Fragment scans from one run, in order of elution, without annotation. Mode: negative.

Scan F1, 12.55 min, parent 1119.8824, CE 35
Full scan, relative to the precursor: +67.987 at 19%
942.783=1000, 941.782=121, 1056.868=105, 299.133=69, 166.814=59, 139.823=54

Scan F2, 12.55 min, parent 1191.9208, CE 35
1013.820=1000, 1055.866=917, 450.044=128, 161.147=127, 586.881=125, 655.566=122, 1017.103=120, 259.157=118, 346.006=117, 329.237=115, 218.075=101, 173.016=97

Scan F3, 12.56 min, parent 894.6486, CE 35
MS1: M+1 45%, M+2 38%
173.410=1000, 173.400=626, 806.868=120, 212.277=93, 210.596=90, 155.364=87, 126.330=86, 140.174=81, 105.471=78, 104.033=61, 97.319=60, 103.519=51

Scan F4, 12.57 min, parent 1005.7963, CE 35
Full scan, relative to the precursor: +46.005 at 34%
941.779=1000, 687.488=57, 247.813=52, 558.481=44, 279.909=43, 335.854=41

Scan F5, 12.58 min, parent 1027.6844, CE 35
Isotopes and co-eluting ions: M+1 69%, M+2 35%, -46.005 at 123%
981.684=1000, 891.624=856, 849.580=342, 458.823=249, 763.443=247, 229.781=240, 197.786=227, 673.310=223, 186.155=214, 107.999=172, 116.107=170, 112.153=161, 119.980=142

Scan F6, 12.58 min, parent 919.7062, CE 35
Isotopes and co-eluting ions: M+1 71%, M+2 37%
742.606=1000, 874.703=424, 741.604=221

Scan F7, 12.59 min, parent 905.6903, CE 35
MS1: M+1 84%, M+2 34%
727.590=1000, 859.686=861, 769.633=809, 227.228=351, 590.621=341, 806.224=332, 170.115=283, 197.141=256, 172.788=254, 138.072=230, 112.991=225, 148.138=213, 130.994=213

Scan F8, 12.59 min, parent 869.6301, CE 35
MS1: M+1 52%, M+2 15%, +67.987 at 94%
359.189=1000, 708.494=956, 271.718=946, 822.532=928, 107.893=496

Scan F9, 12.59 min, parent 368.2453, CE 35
324.092=1000, 224.075=413, 296.096=337, 321.221=282, 303.909=262, 67.054=260, 167.823=229

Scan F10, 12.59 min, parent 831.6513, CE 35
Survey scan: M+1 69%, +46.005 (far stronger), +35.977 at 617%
112.985=1000, 699.558=844, 741.608=831, 831.657=620, 195.019=445, 678.880=428, 257.895=399, 104.032=270, 112.989=244, 105.039=229, 92.884=221, 92.862=197

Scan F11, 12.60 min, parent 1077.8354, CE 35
941.780=1000, 1013.816=135, 909.646=100, 495.298=89, 635.792=89, 460.435=80, 321.843=75, 291.189=73, 433.884=71, 122.120=68, 122.113=65, 122.057=52, 120.983=50, 103.939=49, 115.946=48

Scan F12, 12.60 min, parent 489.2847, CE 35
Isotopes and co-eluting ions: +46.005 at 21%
112.985=1000, 68.995=300, 216.936=232, 459.030=223, 180.002=183, 337.004=178, 235.825=171, 261.770=162, 294.791=158

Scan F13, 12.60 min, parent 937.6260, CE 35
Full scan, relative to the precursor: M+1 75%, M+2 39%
892.622=1000, 876.591=66, 760.529=57, 566.812=55, 424.824=53, 122.040=50, 461.994=47, 519.862=46, 318.253=44, 220.230=43, 190.923=43

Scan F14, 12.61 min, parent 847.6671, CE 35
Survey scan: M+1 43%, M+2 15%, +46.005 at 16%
669.564=1000, 627.519=828, 801.662=767, 367.000=228, 284.977=219, 482.820=204, 607.363=183, 163.185=173, 149.906=159, 186.796=158, 153.036=150

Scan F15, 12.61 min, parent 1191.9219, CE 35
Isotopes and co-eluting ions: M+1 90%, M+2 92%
1014.822=1000, 1056.870=662, 875.194=317, 1144.576=274, 1082.387=273, 433.939=239, 208.814=232, 320.980=226, 240.831=209, 228.114=202, 247.019=192, 190.951=191, 245.822=190, 122.156=157, 126.994=152, 119.090=150

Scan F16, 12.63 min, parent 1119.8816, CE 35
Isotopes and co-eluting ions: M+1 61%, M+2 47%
941.781=1000, 1055.862=71, 734.471=57, 993.659=56, 887.751=55, 548.717=53, 304.774=53, 869.050=53, 495.274=51, 302.912=50, 558.213=50, 604.216=48, 336.232=47, 958.526=47, 357.723=46, 211.036=45, 292.904=44, 228.194=42

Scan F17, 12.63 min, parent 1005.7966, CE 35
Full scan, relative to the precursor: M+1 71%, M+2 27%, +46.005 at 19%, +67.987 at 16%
941.781=1000, 604.612=64, 626.350=56, 467.480=56, 470.255=54, 501.481=52, 239.231=52, 258.084=51, 177.892=49, 339.133=48

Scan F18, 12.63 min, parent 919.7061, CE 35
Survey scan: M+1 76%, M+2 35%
742.607=1000, 874.703=394, 741.604=218

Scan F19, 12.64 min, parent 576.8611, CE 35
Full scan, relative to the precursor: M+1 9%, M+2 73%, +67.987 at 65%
304.912=1000, 174.955=692, 470.160=117, 343.015=112, 275.012=106, 116.079=102, 73.971=94, 101.019=92, 212.828=91, 101.141=88, 163.796=87, 122.022=82

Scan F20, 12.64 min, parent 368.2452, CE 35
296.097=1000, 224.076=964, 324.092=959, 268.066=565, 269.978=410, 221.042=404, 311.363=385, 159.050=380, 139.983=365, 339.006=334, 169.165=330

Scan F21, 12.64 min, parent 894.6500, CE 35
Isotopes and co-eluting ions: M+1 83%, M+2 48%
680.191=1000, 294.156=934, 246.201=915, 497.001=882, 224.265=840, 241.137=825, 509.932=819, 268.040=810, 220.230=808, 265.198=747, 99.993=582, 97.906=444

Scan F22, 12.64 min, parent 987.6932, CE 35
941.780=1000

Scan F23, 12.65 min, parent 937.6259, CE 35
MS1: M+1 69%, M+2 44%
892.622=1000, 760.525=157, 876.594=80, 873.806=65, 802.574=53, 330.758=50, 475.348=50, 273.893=49, 525.728=45, 546.770=44, 122.129=44

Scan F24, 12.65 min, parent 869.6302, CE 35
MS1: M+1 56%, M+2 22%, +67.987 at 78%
786.177=1000, 379.659=971, 637.905=834, 262.881=790, 118.913=535, 91.041=406

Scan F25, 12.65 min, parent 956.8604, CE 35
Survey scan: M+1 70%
910.645=1000, 778.542=350, 820.583=342, 281.247=297, 827.699=242, 653.220=238, 556.226=222, 634.539=220, 277.265=219, 785.234=219, 122.094=175, 137.023=174, 101.139=119

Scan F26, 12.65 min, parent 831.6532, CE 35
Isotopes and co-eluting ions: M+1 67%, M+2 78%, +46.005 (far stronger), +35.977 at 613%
699.562=1000, 741.603=995, 112.985=764, 465.158=372, 778.837=367, 336.116=347, 514.581=339, 497.880=334, 332.107=329, 273.294=307, 240.811=273, 154.143=237, 122.086=223, 121.112=202, 114.946=195, 90.905=171, 101.852=162

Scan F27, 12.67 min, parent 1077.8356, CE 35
941.781=1000, 1013.828=90, 770.198=67, 909.919=63, 616.168=63, 414.241=62, 543.268=61, 630.838=60, 570.203=60, 595.032=58, 505.392=55, 124.032=42, 134.850=42

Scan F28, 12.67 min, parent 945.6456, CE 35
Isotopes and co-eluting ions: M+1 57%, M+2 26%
112.985=1000, 630.849=321, 227.074=308, 390.402=296, 740.970=293, 610.194=291, 403.464=279, 312.255=254, 122.000=199, 111.079=166, 96.131=147

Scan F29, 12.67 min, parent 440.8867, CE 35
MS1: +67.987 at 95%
174.955=1000, 304.912=751, 146.960=288, 364.237=90, 386.378=86, 307.319=84, 119.884=83, 71.047=83, 327.886=80

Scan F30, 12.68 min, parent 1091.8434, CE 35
497.823=1000, 176.838=901, 921.175=874, 206.905=830, 468.127=820, 201.870=729, 176.053=713, 123.974=708, 116.053=588, 116.145=559

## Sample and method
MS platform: Obitrap ID-X Tribrid
Study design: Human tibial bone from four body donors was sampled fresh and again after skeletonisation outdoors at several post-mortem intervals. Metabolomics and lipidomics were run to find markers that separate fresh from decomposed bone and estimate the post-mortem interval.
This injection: method: HILIC, negative ESI, metabolomics; run type: pooled QC; material: Bone
Project: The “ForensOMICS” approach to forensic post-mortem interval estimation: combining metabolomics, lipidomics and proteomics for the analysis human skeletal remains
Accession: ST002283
